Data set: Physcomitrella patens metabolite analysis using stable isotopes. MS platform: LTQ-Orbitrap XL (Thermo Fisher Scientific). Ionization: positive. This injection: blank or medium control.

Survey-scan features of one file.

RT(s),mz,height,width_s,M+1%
3121,609.360,2.0e4,19,-
3124,703.214,2.4e5,378,63
3124,698.499,2.2e4,34,60
3127,732.241,4.7e4,296,-
3129,484.400,9.4e4,333,-
3129,526.432,9.2e4,77,29
3129,614.484,6.4e4,100,35
3129,590.390,3.7e4,16,-
3132,666.604,5.4e4,214,-
3132,761.561,3.2e4,66,-
3132,644.591,2.1e4,158,-
3132,699.596,1.9e4,322,-
3135,730.245,1.5e5,396,52
3135,570.458,7.5e4,79,37
3135,554.463,2.2e4,74,-
3137,921.761,2.7e4,177,-
3137,483.409,2.6e4,56,-
3137,485.404,2.4e4,259,-
3137,733.242,2.1e4,293,-
3145,435.395,3.3e5,16,28
3145,498.463,1.9e5,16,29
3145,475.387,6.0e4,16,26
3145,484.448,2.7e4,13,-
3148,427.378,1.7e5,42,34
3148,444.405,1.1e5,42,29
3148,498.452,7.1e4,45,-
3150,472.436,3.1e5,42,31
3150,466.410,5.6e4,45,-
3150,436.306,2.7e4,13,-
3150,427.246,2.0e4,16,36
3153,450.322,2.2e5,16,28
3153,438.379,8.3e4,45,26
3153,422.290,3.1e4,16,-
3153,405.264,2.6e4,13,-
3156,543.510,2.9e4,45,-
3156,499.455,2.5e4,42,-
3158,452.337,6.3e4,21,24
3158,449.360,5.8e4,42,-
3158,458.421,4.9e4,40,29
3161,422.384,7.9e4,48,24
3161,394.353,6.9e4,45,-
3164,546.437,2.5e4,35,38
3166,879.283,1.5e5,338,-
3166,482.405,9.7e4,72,-
3169,510.437,4.2e4,48,-
3169,487.361,2.4e4,21,-
3174,588.411,2.0e4,203,-
3180,443.335,3.8e4,45,27
3182,604.406,5.0e4,16,37
3182,632.437,4.0e4,19,-
3182,609.361,3.9e4,13,-
3185,618.421,3.8e4,24,27
3185,630.494,2.2e4,206,-
3188,352.321,2.9e4,16,-
3190,590.390,3.0e4,13,-
3190,406.295,2.3e4,19,-
3190,377.326,1.9e4,56,-
3193,399.308,2.7e4,27,-
3193,724.507,2.4e4,74,-
3193,672.541,2.0e4,154,-
3193,408.369,1.9e4,45,-
3196,391.284,3.5e5,24,27
3196,746.542,5.1e4,275,-
3196,644.510,3.6e4,154,44
3196,642.630,3.6e4,191,-
3196,1248.377,2.1e4,223,113
3198,436.342,1.3e5,24,33
3198,1075.306,5.0e4,314,-
3198,413.266,4.8e4,21,29
3198,803.543,2.6e4,16,66
3198,540.462,2.3e4,43,-
3198,149.023,2.1e4,21,-
3198,355.282,1.9e4,40,-
3201,953.302,1.9e5,322,65
3201,450.321,1.2e5,16,32
3201,1100.339,9.3e4,293,-
3201,378.358,4.8e4,45,24
3201,1103.338,4.4e4,275,-
3201,350.326,2.5e4,27,-
3201,427.245,2.3e4,13,-
3201,564.520,2.1e4,93,-
3204,1027.321,1.4e5,301,81
3204,853.248,9.7e4,405,-
3204,882.278,2.1e4,304,43
3206,518.376,7.7e4,21,38
3214,850.251,4.0e5,403,-
3214,952.301,2.3e5,311,-
3214,878.283,2.0e5,348,-
3214,1026.320,1.7e5,285,-
3214,880.280,1.0e5,325,59
3214,1102.338,8.1e4,264,-
3214,1175.359,5.0e4,259,84
3214,1030.317,3.3e4,275,-
3214,718.423,3.0e4,278,-
3214,628.478,3.0e4,43,30
3214,820.473,2.9e4,283,57
3214,1250.377,2.5e4,220,-
3214,746.455,2.3e4,317,-
3214,602.426,2.0e4,283,-
3214,1193.718,2.0e4,27,62
